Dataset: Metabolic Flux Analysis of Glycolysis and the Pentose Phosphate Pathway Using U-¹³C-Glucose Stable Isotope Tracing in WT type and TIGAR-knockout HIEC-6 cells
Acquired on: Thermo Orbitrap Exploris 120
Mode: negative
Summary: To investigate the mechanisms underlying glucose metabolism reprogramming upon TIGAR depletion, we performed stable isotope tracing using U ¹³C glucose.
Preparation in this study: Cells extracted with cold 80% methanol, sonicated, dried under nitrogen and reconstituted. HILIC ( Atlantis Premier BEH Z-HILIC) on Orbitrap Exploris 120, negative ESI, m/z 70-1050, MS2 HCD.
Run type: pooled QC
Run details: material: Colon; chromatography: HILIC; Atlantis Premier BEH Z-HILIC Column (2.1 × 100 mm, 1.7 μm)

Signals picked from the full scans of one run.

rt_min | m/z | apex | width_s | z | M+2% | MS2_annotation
5.54 | 117.0193 | 8.2e6 | 3 | 1 | - |
5.54 | 73.0295 | 4.5e6 | 3 | 1 | - |
5.54 | 99.0087 | 7.5e5 | 3 | 1 | - | C4H3O3-
5.55 | 80.0016 | 2.7e5 | 7 | - | - |
5.55 | 96.0203 | 3.1e5 | 15 | - | - |
5.56 | 134.8946 | 4.4e6 | 17 | - | - |
5.56 | 136.8917 | 1.5e6 | 7 | - | - |
5.56 | 135.8948 | 4.9e5 | 12 | 1 | 33 |
5.57 | 78.9590 | 1.3e6 | 3 | - | - |
5.58 | 96.9696 | 1.6e6 | 3 | - | - |
5.58 | 78.9590 | 1.3e6 | 3 | - | - |
5.62 | 118.9269 | 2.8e5 | 4 | - | - |
5.63 | 116.9285 | 9.6e6 | 2 | - | - |
5.65 | 135.8948 | 4.3e5 | 2 | - | - |
5.65 | 147.0298 | 4.3e5 | 2 | - | - | C5H7O5-
5.65 | 129.0193 | 3.4e5 | 2 | 1 | - |
5.67 | 96.9640 | 3.2e5 | 4 | - | - |
5.69 | 78.9590 | 1.1e8 | 3 | 1 | 1 |
5.70 | 78.9590 | 1.1e8 | 2 | 1 | 1 |
5.70 | 158.9253 | 8.9e5 | 4 | - | - |
5.70 | 119.0237 | 2.6e5 | 9 | - | - |
5.70 | 96.9695 | 1.3e8 | 2 | 1 | 1 |
5.70 | 145.0268 | 4.2e5 | 8 | - | - |
5.70 | 118.0159 | 4.0e5 | 7 | - | - |
5.71 | 93.0206 | 2.1e6 | 7 | - | - |
5.71 | 109.0155 | 3.1e5 | 8 | - | - |
5.71 | 104.0127 | 3.0e5 | 8 | - | - |
5.72 | 121.0155 | 4.9e5 | 5 | - | - |
5.72 | 84.9906 | 3.7e5 | 6 | - | - |
5.72 | 135.0424 | 5.9e5 | 9 | 1 | - | C4H3N6-
5.72 | 96.0204 | 5.7e5 | 8 | - | - |
5.72 | 80.0016 | 5.0e5 | 6 | - | - |
5.72 | 117.0207 | 3.4e5 | 9 | - | - |
5.74 | 78.9621 | 3.9e5 | 3 | - | - |
5.74 | 152.9863 | 3.9e5 | 2 | - | - |
5.77 | 96.9605 | 1.4e6 | 6 | - | - |
5.77 | 80.0016 | 3.6e5 | 4 | - | - |
5.78 | 78.9571 | 2.6e5 | 3 | - | - |
5.81 | 136.8916 | 4.1e5 | 3 | - | - |
5.82 | 89.0244 | 3.3e5 | 41 | - | - |
5.85 | 141.0169 | 8.6e5 | 15 | - | - |
5.85 | 140.0118 | 3.6e5 | 3 | - | - |
5.90 | 85.0294 | 1.1e6 | 1 | 1 | 1 |
5.90 | 154.9655 | 5.4e5 | 3 | 1 | 4 |
5.91 | 111.0088 | 6.0e5 | 2 | 1 | 1 |
5.92 | 85.0294 | 2.9e6 | 2 | 1 | - |
5.92 | 129.0193 | 1.6e6 | 3 | 1 | - |
5.92 | 71.0138 | 3.2e5 | 2 | 1 | - |
5.93 | 78.9590 | 3.2e6 | 5 | - | - |
5.95 | 138.9706 | 6.2e5 | 3 | 1 | 5 |
5.95 | 94.9807 | 3.1e5 | 3 | - | - |
5.99 | 116.9285 | 7.5e6 | 8 | - | - |
5.99 | 78.9590 | 2.2e6 | 2 | - | - |
5.99 | 136.8917 | 1.1e6 | 10 | - | - |
5.99 | 133.0142 | 4.6e5 | 9 | - | - | Malic acid, C4H6O5 [M-H]-
6.02 | 116.9285 | 9.2e6 | 2 | - | - |
6.02 | 133.0142 | 7.9e5 | 2 | - | - | Malic acid, C4H6O5 [M-H]-
6.02 | 118.9269 | 2.7e5 | 3 | - | - |
6.04 | 141.0171 | 7.9e5 | 3 | - | - |
6.04 | 135.8949 | 3.7e5 | 3 | - | - |
6.04 | 132.0302 | 3.0e5 | 2 | 1 | - |
6.05 | 116.9285 | 1.0e7 | 2 | - | - |
6.05 | 136.8917 | 1.1e6 | 2 | - | - |
6.05 | 118.9269 | 3.0e5 | 3 | - | - |
6.06 | 115.0037 | 4.8e5 | 7 | 1 | - | C4H3O4-
6.06 | 133.0142 | 1.3e6 | 6 | 1 | 2 | Malic acid, C4H6O5 [M-H]-
6.08 | 114.9341 | 5.2e5 | 6 | - | - |
6.08 | 99.9257 | 2.6e5 | 7 | - | - |
6.09 | 135.8949 | 3.5e5 | 4 | - | - |
6.14 | 96.9600 | 3.2e7 | 2 | 1 | 5 |
6.14 | 93.0206 | 1.4e6 | 9 | - | - |
6.14 | 97.9594 | 2.7e5 | 2 | - | - |
6.15 | 134.8946 | 4.8e6 | 21 | - | - |
6.15 | 136.8917 | 1.7e6 | 6 | - | - |
6.15 | 135.8947 | 5.6e5 | 8 | 1 | 34 |
6.15 | 96.0203 | 3.5e5 | 2 | 1 | 11 |
6.16 | 80.0016 | 3.1e5 | 5 | 1 | - |
6.16 | 121.0156 | 2.8e5 | 9 | - | - |
6.17 | 89.0244 | 2.7e5 | 6 | - | - |
6.18 | 133.0142 | 6.1e5 | 6 | - | - | C4H5O5-
6.18 | 96.9696 | 1.2e6 | 5 | - | - |
6.18 | 96.0203 | 2.6e5 | 5 | - | - |
6.19 | 116.9285 | 1.1e7 | 4 | 1 | 3 |
6.20 | 117.9286 | 1.2e6 | 20 | - | - |
6.21 | 114.9341 | 5.6e5 | 8 | - | - |
6.21 | 98.9490 | 2.6e5 | 6 | - | - |
6.27 | 133.0143 | 6.1e5 | 11 | - | - | C4H5O5-
6.27 | 96.9601 | 5.3e5 | 4 | - | - |
6.28 | 78.9590 | 1.3e6 | 4 | - | - |
6.31 | 134.0472 | 5.8e5 | 4 | 1 | - | C5H4N5-
6.34 | 116.9285 | 7.4e6 | 4 | - | - |
6.34 | 136.8917 | 1.2e6 | 6 | - | - |
6.38 | 116.9285 | 9.0e6 | 2 | - | - |
6.38 | 136.8917 | 1.3e6 | 2 | 1 | - |
6.38 | 118.9269 | 2.6e5 | 2 | - | - |
6.40 | 78.9590 | 6.7e5 | 2 | - | - |
6.42 | 136.8917 | 1.3e6 | 2 | - | - |
6.42 | 118.9269 | 3.1e5 | 2 | - | - |
6.42 | 116.9285 | 1.0e7 | 3 | - | - |
6.47 | 93.0206 | 9.2e5 | 4 | - | - |
6.47 | 135.8948 | 4.4e5 | 4 | - | - |
6.47 | 118.9269 | 3.3e5 | 4 | - | - |
6.48 | 134.8946 | 3.8e6 | 10 | - | - |
6.48 | 136.8917 | 1.3e6 | 4 | - | - |
6.48 | 96.9696 | 5.8e5 | 6 | - | - |
6.49 | 116.9285 | 1.1e7 | 3 | - | - |
6.49 | 117.9286 | 1.3e6 | 9 | 1 | - |
6.50 | 118.9269 | 3.3e5 | 5 | - | - |
6.51 | 135.8947 | 4.2e5 | 2 | - | - |
6.52 | 114.9341 | 5.7e5 | 9 | - | - |
6.53 | 93.0206 | 9.6e5 | 19 | - | - |
6.55 | 73.0295 | 2.7e5 | 3 | - | - |
6.61 | 89.0244 | 2.6e5 | 15 | - | - |
6.62 | 158.9390 | 6.1e5 | 7 | - | - |
6.62 | 133.0143 | 5.8e5 | 8 | - | - | Malic acid, C4H6O5 [M-H]-
6.64 | 78.9590 | 7.2e5 | 2 | - | - |
6.67 | 78.9590 | 7.0e5 | 3 | - | - |
6.67 | 116.9285 | 8.8e6 | 2 | - | - |
6.67 | 135.8948 | 4.1e5 | 2 | - | - |
6.67 | 96.9696 | 4.1e5 | 7 | - | - | H2O4P-
6.70 | 116.9285 | 1.0e7 | 2 | - | - |
6.71 | 135.8948 | 4.1e5 | 8 | - | - |
6.72 | 118.9269 | 3.3e5 | 5 | - | - |
6.73 | 136.8917 | 1.3e6 | 10 | - | - |
6.76 | 116.9285 | 1.1e7 | 3 | - | - |
6.76 | 78.9590 | 3.7e5 | 2 | - | - |
6.78 | 141.0170 | 5.5e5 | 4 | - | - |
6.78 | 78.9590 | 3.7e5 | 5 | - | - |
6.83 | 133.0142 | 3.7e5 | 9 | - | - | C4H5O5-
6.83 | 131.0826 | 3.2e5 | 6 | 1 | - |
6.85 | 78.9590 | 3.2e5 | 10 | - | - |
6.88 | 116.9285 | 1.2e7 | 4 | 1 | - |
6.88 | 117.9286 | 1.3e6 | 14 | - | - |
6.88 | 136.8917 | 9.6e5 | 4 | - | - |
6.88 | 93.0206 | 8.9e5 | 5 | - | - |
6.89 | 96.9696 | 3.4e5 | 7 | - | - |
6.90 | 99.9258 | 2.6e5 | 4 | - | - |
6.90 | 116.9285 | 1.2e7 | 2 | - | - |
6.90 | 93.0206 | 9.1e5 | 2 | - | - |
6.90 | 135.8947 | 3.4e5 | 7 | - | - |
6.96 | 136.8917 | 1.2e6 | 7 | - | - |
6.98 | 134.8946 | 3.4e6 | 13 | - | - |
6.98 | 135.8948 | 3.9e5 | 3 | - | - |
7.00 | 116.9285 | 1.2e7 | 6 | 1 | 3 |
7.01 | 117.9287 | 1.4e6 | 106 | 1 | - |
7.02 | 135.8948 | 3.9e5 | 3 | - | - |
7.03 | 116.9285 | 1.2e7 | 2 | - | - |
7.05 | 93.0206 | 9.4e5 | 9 | - | - |
7.05 | 114.9341 | 6.5e5 | 27 | - | - |
7.06 | 116.9285 | 1.2e7 | 3 | 1 | - |
7.06 | 99.9258 | 2.6e5 | 7 | - | - |
7.06 | 78.9590 | 2.7e5 | 7 | - | - |
7.08 | 145.0982 | 3.3e6 | 2 | - | - |
7.08 | 93.0206 | 9.7e5 | 2 | - | - |
7.08 | 78.9590 | 2.6e5 | 2 | - | - |
7.09 | 133.0142 | 4.2e5 | 3 | - | - |
7.09 | 100.9336 | 3.6e5 | 3 | - | - |
7.11 | 133.0142 | 4.7e5 | 2 | 1 | - |
7.11 | 96.9696 | 2.8e5 | 8 | - | - |
7.12 | 145.0982 | 4.5e6 | 6 | 1 | - |
7.13 | 115.9208 | 3.4e5 | 3 | - | - |
7.13 | 100.9336 | 3.8e5 | 3 | - | - |
7.13 | 96.0203 | 2.7e5 | 3 | - | - |
7.14 | 93.0206 | 1.0e6 | 15 | - | - |
7.14 | 135.0424 | 2.6e5 | 11 | - | - |
7.21 | 116.9285 | 1.1e7 | 7 | - | - |
7.21 | 136.8917 | 1.1e6 | 7 | - | - |
7.21 | 135.8948 | 3.7e5 | 6 | - | - |
7.22 | 118.9269 | 3.5e5 | 9 | 1 | - |
7.23 | 96.0203 | 2.7e5 | 3 | - | - |
7.27 | 116.9285 | 1.2e7 | 5 | 1 | 1 |
7.27 | 135.0426 | 2.6e5 | 3 | - | - |
7.28 | 135.0424 | 2.6e5 | 15 | - | - |
7.31 | 114.9341 | 6.5e5 | 80 | - | - |
7.32 | 116.9285 | 1.2e7 | 3 | - | - |
7.33 | 118.9269 | 3.6e5 | 24 | - | - |
7.33 | 96.0203 | 2.6e5 | 33 | - | - |
7.36 | 93.0206 | 9.5e5 | 5 | - | - |
7.41 | 136.8917 | 1.2e6 | 18 | - | - |
7.45 | 93.0206 | 9.6e5 | 6 | - | - |
7.47 | 134.8946 | 3.5e6 | 31 | - | - |
7.47 | 135.8948 | 4.1e5 | 10 | - | - |
7.54 | 136.8917 | 1.2e6 | 2 | - | - |
7.56 | 93.0206 | 9.3e5 | 3 | - | - |
7.57 | 116.9285 | 1.1e7 | 3 | - | - |
7.58 | 136.8917 | 1.2e6 | 7 | - | - |
7.67 | 135.8948 | 4.0e5 | 9 | - | - |
7.69 | 116.9285 | 1.1e7 | 2 | - | - |
7.70 | 118.9269 | 3.4e5 | 5 | - | - |
7.73 | 93.0206 | 9.5e5 | 4 | - | - |
7.74 | 118.9269 | 3.3e5 | 3 | - | - |
7.80 | 135.8948 | 4.0e5 | 3 | - | - |
7.82 | 118.9269 | 3.3e5 | 13 | - | - |
7.83 | 116.9285 | 1.1e7 | 8 | - | - |
7.83 | 135.8948 | 4.0e5 | 3 | - | - |
7.84 | 93.0206 | 9.5e5 | 10 | - | - |
7.85 | 136.8917 | 1.2e6 | 16 | - | - |
7.96 | 116.9285 | 1.1e7 | 3 | - | - |
7.98 | 136.8917 | 1.2e6 | 3 | - | - |
7.98 | 135.8948 | 4.2e5 | 8 | - | - |
